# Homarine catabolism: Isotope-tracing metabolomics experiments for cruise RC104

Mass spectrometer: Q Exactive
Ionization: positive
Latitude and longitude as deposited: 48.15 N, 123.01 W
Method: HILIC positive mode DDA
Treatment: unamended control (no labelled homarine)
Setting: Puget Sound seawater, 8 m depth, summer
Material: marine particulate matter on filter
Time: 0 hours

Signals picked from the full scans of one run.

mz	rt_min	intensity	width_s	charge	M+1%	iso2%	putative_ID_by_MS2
568.2964	1.27	1.5e5	22	1	30	6
432.2379	1.37	8.0e4	30	1	24	-
460.2687	1.37	5.2e4	24	-	-	-
364.1963	1.42	6.0e4	30	-	-	-
514.2857	1.49	1.1e5	34	1	26	-	C22H44NO12+
352.2480	1.49	6.0e4	19	1	23	-	C20H34NO4+
380.2793	1.49	5.9e4	21	1	22	-
348.2014	1.49	4.7e4	28	-	-	-
320.1702	1.52	1.1e6	28	1	15	1	C14H26NO7+
392.1912	1.52	1.5e5	31	1	20	-	C17H30NO9+
326.2534	1.54	5.8e4	28	-	-	-
410.2018	1.57	5.5e4	22	1	17	-	C17H32NO10+
350.2170	1.59	9.8e4	24	1	20	-
309.2269	1.59	7.7e4	28	1	16	-	C15H33O6+
287.1486	1.59	7.4e4	25	1	18	-	C14H23O6+
322.1857	1.59	7.1e4	25	1	14	-
217.1069	1.59	4.5e4	25	-	-	-
249.1331	1.62	4.3e5	21	1	11	-	C11H21O6+
251.1851	1.62	9.3e4	28	1	17	-
266.1596	1.64	7.6e5	23	1	11	-	C11H24NO6+
99.0444	1.64	3.9e5	26	1	5	-
370.2068	1.67	4.6e4	25	-	-	-
294.1908	1.69	6.1e4	27	1	14	-
338.1805	1.72	1.5e6	16	1	14	2
366.2119	1.72	5.0e4	17	-	-	-
308.1700	1.74	5.0e4	16	-	-	-
99.0920	1.77	5.3e4	26	-	-	-
328.1962	1.79	5.3e4	20	-	-	-
156.1382	1.81	1.1e5	27	-	-	-
441.3431	1.81	9.4e4	27	1	24	-	C23H45N4O4+
135.1015	1.81	8.4e4	23	-	-	-
193.1434	1.81	5.0e4	18	-	-	-
284.1700	1.86	2.6e5	20	1	13	-
267.1435	1.86	1.4e5	21	1	13	-
227.1387	1.86	7.8e4	24	1	14	-	C11H19N2O3+
328.2591	1.89	5.6e5	22	1	18	-	C17H34N3O3+
344.2275	1.89	8.6e4	20	-	-	-	C14H30O8 [M+NH4]+
260.2330	1.89	6.1e4	17	-	-	-
215.1752	1.91	1.8e6	21	1	11	-	C11H23N2O2+
244.1905	1.91	1.6e5	15	1	15	-	C13H26NO3+
226.1799	1.91	1.4e5	18	1	13	-	C13H24NO2+
117.0548	1.91	4.8e4	23	-	-	-
442.3272	1.93	1.1e5	21	1	25	-
273.2281	1.93	4.8e4	24	-	-	-
300.2013	1.96	1.3e5	18	1	14	-	C12H26O7 [M+NH4]+
218.2112	1.96	1.1e5	29	1	14	-
289.2482	1.96	8.0e4	15	1	17	-
374.3009	1.96	6.1e4	17	1	22	-
329.2430	1.98	5.4e5	17	1	18	-	C17H33N2O4+
274.1645	2.02	6.1e4	18	1	17	-
341.2066	2.02	5.1e4	18	-	-	-
239.1486	2.05	1.8e5	16	1	13	-
256.1751	2.05	1.2e5	18	1	10	-	C10H26NO6+
167.1065	2.05	6.6e4	26	-	-	-
325.2117	2.07	5.1e4	18	-	-	-
283.7170	2.09	1.9e5	29	2	29	-
302.1958	2.09	1.8e5	15	1	14	-
117.1023	2.09	6.0e4	22	-	-	-
566.4270	2.12	1.1e6	29	1	32	6
396.8010	2.12	4.8e4	36	-	-	-
370.2332	2.12	4.5e4	22	-	-	-
114.0915	2.14	1.9e7	22	1	7	-	C6H12NO+
216.1592	2.14	1.5e6	12	1	10	-
679.5111	2.14	1.3e5	33	1	43	10	C36H67N6O6+
261.2169	2.14	1.3e5	14	1	19	-
469.3380	2.14	1.2e5	33	1	27	-
315.2274	2.14	1.1e5	15	1	14	-	C16H31N2O4+
584.4572	2.14	9.9e4	19	1	20	-
115.0884	2.14	7.1e4	7	-	-	-
340.7608	2.14	6.2e4	33	-	-	-
195.1225	2.16	8.0e6	16	1	9	1
212.1490	2.16	2.0e6	15	1	9	1
240.1802	2.16	2.8e5	16	1	11	-
133.0859	2.16	2.2e5	16	-	-	-
177.1120	2.16	1.5e5	16	-	-	-
322.2484	2.16	5.9e4	16	-	-	-
453.3429	2.18	1.5e6	24	1	24	3	C24H45N4O4+
470.3696	2.18	4.3e5	22	1	28	4	C24H48N5O4+
498.4009	2.18	1.3e5	21	1	25	-
611.4849	2.18	9.9e4	24	1	41	-
89.0602	2.18	9.5e4	22	-	-	-
301.2117	2.18	8.7e4	12	1	20	-
64.0165	2.18	7.2e4	34	-	-	-
398.3121	2.18	5.4e4	19	-	-	-
340.2590	2.21	5.1e6	19	1	19	2
243.1701	2.21	5.0e5	29	1	15	-	C12H23N2O3+
357.2854	2.21	3.5e5	19	1	21	-
385.3168	2.21	3.4e5	18	1	23	-
356.2539	2.21	3.1e5	33	1	21	-	C18H34N3O4+
583.4536	2.21	2.9e5	23	-	-	-
399.2962	2.21	1.2e5	16	-	-	-	C20H39N4O4+
300.1648	2.21	6.5e4	15	-	-	-
246.2060	2.21	5.9e4	23	-	-	-
437.3118	2.23	1.9e5	18	1	28	-	C23H41N4O4+
257.1492	2.23	9.7e4	20	1	22	-
212.1279	2.25	1.1e5	10	1	19	-
352.1961	2.25	9.6e4	12	1	24	-
289.1278	2.25	4.7e4	12	-	-	-
356.1910	2.27	1.0e5	12	-	-	-
317.2067	2.30	1.3e5	17	1	20	-	C15H29N2O5+
